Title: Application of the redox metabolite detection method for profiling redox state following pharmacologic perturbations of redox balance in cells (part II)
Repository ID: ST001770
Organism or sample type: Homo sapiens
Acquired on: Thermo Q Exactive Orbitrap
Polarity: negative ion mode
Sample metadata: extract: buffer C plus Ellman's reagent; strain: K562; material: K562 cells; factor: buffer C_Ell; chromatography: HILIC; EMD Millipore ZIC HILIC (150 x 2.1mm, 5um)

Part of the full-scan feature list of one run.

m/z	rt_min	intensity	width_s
178.051	11.26	1.3e5	15
155.000	11.26	1.1e5	17
103.999	11.26	5.7e4	79
467.045	11.30	4.5e5	11
349.055	11.30	2.8e5	15
175.036	11.30	1.3e5	11
112.988	11.30	1.1e5	11
766.024	11.30	8.2e4	11
788.004	11.30	7.3e4	9
135.038	11.30	7.1e4	9
122.025	11.30	6.4e4	102
885.972	11.30	6.2e4	11
357.000	11.32	7.2e5	11
425.081	11.32	3.6e5	11
519.053	11.32	2.8e5	8
401.061	11.33	1.0e6	10
154.975	11.33	8.7e5	11
489.077	11.33	8.6e5	10
362.998	11.33	8.2e5	9
445.016	11.33	5.9e5	9
563.115	11.33	3.3e5	8
459.066	11.33	2.6e5	8
378.982	11.33	1.9e5	10
151.039	11.33	1.5e5	26
415.006	11.33	1.3e5	5
476.959	11.33	1.3e5	11
347.003	11.33	1.1e5	8
186.990	11.33	1.0e5	24
325.066	11.33	9.9e4	9
197.995	11.33	9.5e4	28
368.009	11.33	7.7e4	13
130.033	11.33	7.6e4	13
424.042	11.33	6.2e4	18
241.012	11.37	6.7e5	11
340.969	11.37	3.4e5	8
373.101	11.37	2.8e5	13
199.000	11.37	1.6e5	165
295.885	11.37	1.2e5	42
338.989	11.37	1.1e5	13
416.954	11.37	1.0e5	10
399.998	11.37	8.2e4	11
400.994	11.41	2.9e5	12
372.004	11.41	2.6e5	14
282.963	11.41	2.3e5	14
275.089	11.41	2.1e5	10
241.060	11.41	1.8e5	20
368.060	11.41	1.7e5	11
304.945	11.41	1.6e5	13
282.953	11.41	1.1e5	11
557.998	11.41	1.0e5	12
427.006	11.41	6.0e4	12
414.991	11.41	5.9e4	10
220.147	11.41	5.7e4	4
744.087	11.44	2.6e5	15
112.052	11.44	2.6e5	216
402.012	11.44	2.3e5	19
112.988	11.44	1.3e5	9
361.019	11.44	1.2e5	20
206.968	11.44	1.1e5	17
402.922	11.44	1.1e5	16
201.136	11.44	1.0e5	15
297.883	11.44	9.0e4	40
95.980	11.44	7.0e4	102
469.981	11.44	6.1e4	12
142.999	11.44	5.9e4	30
440.133	11.46	3.6e5	11
371.539	11.46	2.3e5	13
261.949	11.48	7.6e5	15
219.563	11.48	3.0e5	11
135.971	11.48	2.2e5	137
197.996	11.48	1.3e5	28
122.033	11.48	1.2e5	46
130.051	11.48	1.1e5	98
118.005	11.48	9.4e4	100
289.068	11.48	8.8e4	8
580.960	11.48	6.6e4	16
98.025	11.48	6.0e4	87
206.031	11.48	5.6e4	15
314.906	11.51	2.7e5	38
395.024	11.51	2.3e5	17
643.120	11.51	1.9e5	11
197.978	11.51	1.1e5	26
412.883	11.51	1.0e5	27
321.055	11.51	9.9e4	10
254.990	11.51	7.1e4	29
121.041	11.51	6.2e4	81
348.956	11.51	5.8e4	33
149.009	11.55	2.8e5	13
367.053	11.55	2.4e5	28
578.961	11.55	5.7e4	21
216.929	11.59	4.3e5	41
336.888	11.59	1.5e5	22
385.063	11.59	7.0e4	23
308.058	11.59	5.6e4	38
254.913	11.61	6.4e4	22
146.046	11.62	2.1e5	13
205.036	11.62	1.4e5	22
338.067	11.62	1.3e5	10
158.944	11.62	1.1e5	31
190.036	11.62	8.9e4	13
434.865	11.62	8.4e4	21
198.918	11.66	1.5e5	44
380.544	11.66	9.9e4	11
220.900	11.66	9.1e4	31
633.130	11.66	6.1e4	15
143.035	11.66	5.9e4	31
328.990	11.66	5.9e4	21
374.998	11.68	8.5e5	10
199.969	11.70	9.9e5	15
611.148	11.70	5.5e5	15
465.983	11.70	1.8e5	15
286.934	11.70	1.2e5	10
264.952	11.70	1.1e5	10
384.912	11.70	8.4e4	12
136.962	11.70	6.7e4	44
377.014	11.72	5.5e5	12
352.969	11.72	2.3e5	10
617.155	11.72	8.9e4	12
121.030	11.73	1.0e6	46
359.003	11.73	5.2e5	10
343.008	11.73	2.3e5	11
236.024	11.73	2.0e5	11
244.953	11.73	1.5e5	10
197.978	11.73	1.4e5	31
148.965	11.73	1.4e5	13
225.538	11.73	7.7e4	10
226.942	11.73	6.8e4	12
409.100	11.73	6.1e4	15
562.949	11.75	1.7e5	13
452.083	11.75	1.7e5	12
305.069	11.75	1.6e5	16
198.004	11.77	6.7e4	17
122.968	11.77	6.6e4	26
243.472	11.77	6.3e4	13
188.957	11.77	5.6e4	11
152.989	11.81	2.9e5	54
275.089	11.81	1.1e5	11
293.534	11.81	1.1e5	12
112.988	11.81	1.0e5	22
219.969	11.81	6.6e4	24
588.077	11.84	4.0e5	13
179.020	11.84	2.5e5	13
100.988	11.84	7.8e4	26
156.943	11.84	5.8e4	26
261.073	11.88	7.9e5	10
247.057	11.88	3.6e5	10
265.020	11.88	2.5e5	9
186.965	11.88	1.4e5	11
208.947	11.88	9.8e4	11
273.002	11.88	9.7e4	10
338.005	11.88	9.4e4	22
281.015	11.88	8.2e4	7
177.029	11.88	7.5e4	13
256.237	11.88	7.5e4	76
297.000	11.88	6.8e4	7
353.005	11.90	5.7e4	13
275.018	11.91	9.0e5	13
313.004	11.91	1.3e5	16
229.047	11.91	1.1e5	11
124.040	11.91	7.1e4	92
603.910	11.91	6.4e4	5
198.004	11.91	6.3e4	15
526.912	11.93	1.6e5	9
282.953	11.95	6.2e5	8
264.943	11.95	4.5e5	8
372.986	11.95	4.2e5	10
306.998	11.95	3.1e5	7
304.982	11.95	2.8e5	7
493.947	11.95	2.3e5	9
520.908	11.95	2.1e5	12
197.977	11.95	1.5e5	15
624.890	11.95	1.2e5	10
594.928	11.95	8.3e4	8
553.923	11.95	7.2e4	7
564.912	11.95	5.8e4	5
94.981	11.99	1.0e6	9
272.992	11.99	5.4e5	21
290.968	11.99	3.8e5	14
194.937	11.99	2.7e5	11
323.029	11.99	2.7e5	15
392.904	11.99	2.5e5	15
111.020	11.99	2.3e5	20
252.960	11.99	2.3e5	16
492.933	11.99	1.8e5	23
204.999	11.99	1.4e5	15
522.942	11.99	1.2e5	15
722.867	11.99	1.0e5	9
158.925	11.99	6.6e4	15
302.967	11.99	6.5e4	10
336.869	11.99	5.8e4	5
496.989	11.99	5.6e4	15
442.018	12.01	3.6e5	16
138.971	12.02	7.7e5	7
268.997	12.02	2.6e5	12
174.938	12.02	1.5e5	22
618.879	12.02	1.3e5	13
388.936	12.02	1.3e5	11
580.930	12.02	1.2e5	10
966.938	12.02	1.1e5	11
988.910	12.02	9.5e4	13
136.940	12.02	8.4e4	13
539.985	12.02	6.1e4	10
602.900	12.06	6.1e5	10
118.942	12.06	5.2e5	17
176.917	12.06	3.9e5	15
97.959	12.06	2.2e5	13
96.957	12.06	2.0e5	11
152.918	12.06	1.1e5	17
96.956	12.06	1.1e5	9
820.824	12.06	9.4e4	9
359.990	12.06	7.9e4	14
232.884	12.06	6.6e4	9
79.957	12.06	5.8e4	9
173.009	12.10	1.1e6	15
129.019	12.10	9.7e5	13
138.971	12.10	9.3e5	11
78.959	12.10	5.4e5	31
195.927	12.10	4.3e5	11
336.859	12.10	2.9e5	12
297.048	12.10	2.2e5	433
96.963	12.10	1.9e5	15
700.876	12.10	1.7e5	9
415.956	12.10	1.6e5	15
218.905	12.10	1.5e5	15
164.072	12.10	1.2e5	11
330.843	12.10	1.2e5	11
314.865	12.10	1.1e5	8
314.877	12.10	9.2e4	10
158.127	12.10	7.9e4	96
822.962	12.10	7.6e4	9
716.849	12.10	6.8e4	9
942.906	12.10	6.8e4	13
198.928	12.10	6.1e4	7
482.924	12.10	6.1e4	13
155.108	12.10	6.0e4	52
676.859	12.12	7.6e4	9
456.809	12.12	5.6e4	11
143.108	12.13	8.1e5	92
436.957	12.13	7.0e5	12
168.991	12.13	3.7e5	22
145.062	12.13	2.7e5	9
556.908	12.13	2.1e5	9
259.023	12.13	1.8e5	24
844.939	12.13	1.0e5	13
168.013	12.13	8.9e4	107
300.945	12.13	8.1e4	12
238.892	12.13	7.2e4	7
331.072	12.13	6.3e4	4
458.938	12.17	2.7e5	13
186.005	12.17	2.4e5	15
212.989	12.17	9.7e4	17
142.015	12.17	9.6e4	15
578.888	12.17	7.2e4	9
158.935	12.17	6.0e4	20
336.869	12.17	5.7e4	8
288.987	12.19	4.3e5	20
106.996	12.21	6.1e5	61
124.017	12.21	2.9e5	13
194.937	12.21	2.9e5	22
216.919	12.21	1.4e5	22
123.009	12.21	9.7e4	17
133.087	12.21	9.1e4	98
463.005	12.21	6.7e4	10
678.989	12.21	6.5e4	15
421.960	12.21	5.9e4	11
180.060	12.21	5.9e4	28
154.015	12.24	1.0e6	15
111.009	12.24	9.8e5	22
192.023	12.24	8.7e5	33
108.004	12.24	2.0e5	63
365.037	12.24	7.4e4	10
170.997	12.24	5.9e4	24
205.036	12.24	5.7e4	17
137.025	12.24	5.7e4	20
194.030	12.24	5.6e4	11
604.071	12.28	5.0e5	12
207.015	12.28	1.6e5	17
601.925	12.28	1.0e5	18
275.024	12.28	7.4e4	10
294.994	12.28	6.7e4	21
700.971	12.28	6.4e4	13
128.997	12.31	4.1e5	74
163.025	12.31	1.0e5	22
300.459	12.31	6.6e4	10
301.532	12.31	6.5e4	14
174.041	12.31	6.3e4	31
152.035	12.31	6.0e4	48
251.971	12.33	1.7e5	20
369.000	12.35	4.3e5	23
402.012	12.35	2.4e5	17
402.047	12.35	9.2e4	11
388.976	12.35	6.9e4	10
602.925	12.35	6.0e4	9
251.470	12.39	9.5e5	21
106.996	12.39	7.4e5	7
503.946	12.39	5.6e5	18
304.079	12.39	1.9e5	11
252.468	12.39	1.4e5	17
94.993	12.39	9.0e4	87
521.958	12.39	7.9e4	16
537.935	12.39	6.8e4	19
156.943	12.39	6.7e4	24
313.004	12.39	6.4e4	9
198.918	12.39	5.9e4	17
360.971	12.42	4.4e5	43
193.024	12.42	1.8e5	31
367.053	12.42	1.1e5	23
151.040	12.42	1.1e5	76
122.968	12.42	9.7e4	17
525.927	12.42	9.0e4	15
601.938	12.42	7.5e4	9
260.475	12.42	7.3e4	19
251.042	12.42	7.1e4	15
239.140	12.42	5.6e4	16
154.062	12.42	5.5e4	22
131.083	12.46	3.1e5	17
133.014	12.46	2.8e5	33
216.929	12.46	1.4e5	26
176.936	12.46	9.9e4	26
286.920	12.50	1.8e5	43
185.155	12.50	8.2e4	87
422.088	12.53	5.2e5	12
460.901	12.53	4.2e5	44
459.906	12.53	1.3e5	33
194.947	12.53	1.2e5	24
244.997	12.55	1.9e5	12
371.067	12.57	9.4e4	14
288.918	12.57	8.9e4	19
336.888	12.57	7.0e4	7
233.155	12.60	2.4e5	21
168.082	12.60	1.8e5	186
220.972	12.60	1.2e5	6
395.969	12.60	1.1e5	35
205.160	12.60	1.1e5	37
226.018	12.60	8.6e4	10
224.916	12.60	6.8e4	7
437.893	12.60	6.1e4	7
462.896	12.60	6.0e4	11
458.903	12.64	8.0e5	44
89.024	12.64	7.1e5	54
114.056	12.64	1.8e5	50
461.904	12.64	1.3e5	7
235.171	12.64	1.3e5	7
396.961	12.64	9.4e4	7
434.927	12.64	9.3e4	13
256.236	12.64	9.1e4	7
263.475	12.64	8.2e4	7
312.172	12.64	7.8e4	7
390.982	12.64	7.7e4	7
319.031	12.64	6.9e4	7
385.064	12.64	6.3e4	7
474.901	12.64	6.2e4	7
129.019	12.68	9.0e5	54
157.124	12.68	8.0e5	543
198.002	12.68	6.7e5	22
136.994	12.68	5.5e5	22
198.004	12.68	4.3e5	24
167.989	12.68	2.8e5	20
153.990	12.68	2.7e5	11
138.986	12.68	2.3e5	17
156.001	12.68	2.3e5	20
458.949	12.68	2.1e5	6
399.011	12.68	2.0e5	13
440.945	12.68	1.8e5	15
339.928	12.68	1.7e5	15
317.937	12.68	1.1e5	10
237.967	12.68	1.0e5	9
293.937	12.68	8.3e4	7
107.991	12.71	8.5e5	20
135.986	12.71	4.5e5	20
198.060	12.71	3.8e5	24
227.202	12.71	2.1e5	10
253.944	12.71	2.0e5	10
264.161	12.71	1.9e5	7
201.987	12.71	1.9e5	11
214.985	12.71	1.9e5	9
105.020	12.71	1.5e5	9
639.942	12.71	1.4e5	13
437.905	12.71	1.2e5	7
252.469	12.71	1.1e5	7
415.924	12.71	1.0e5	7
633.925	12.71	9.5e4	7
317.946	12.73	5.8e5	18
98.490	12.75	4.0e5	20
538.922	12.75	1.4e5	17
261.150	12.75	1.1e5	7
169.992	12.79	6.3e5	28
197.912	12.79	4.5e5	9
419.966	12.79	2.7e5	13
168.984	12.79	2.0e5	20
226.018	12.79	1.9e5	15
418.951	12.79	1.5e5	9
420.958	12.79	1.1e5	16
480.930	12.79	1.0e5	7
249.149	12.79	1.0e5	7
528.959	12.79	8.6e4	7
304.061	12.79	8.3e4	7
308.057	12.79	7.7e4	7
623.907	12.79	7.5e4	7
154.004	12.82	2.9e5	20
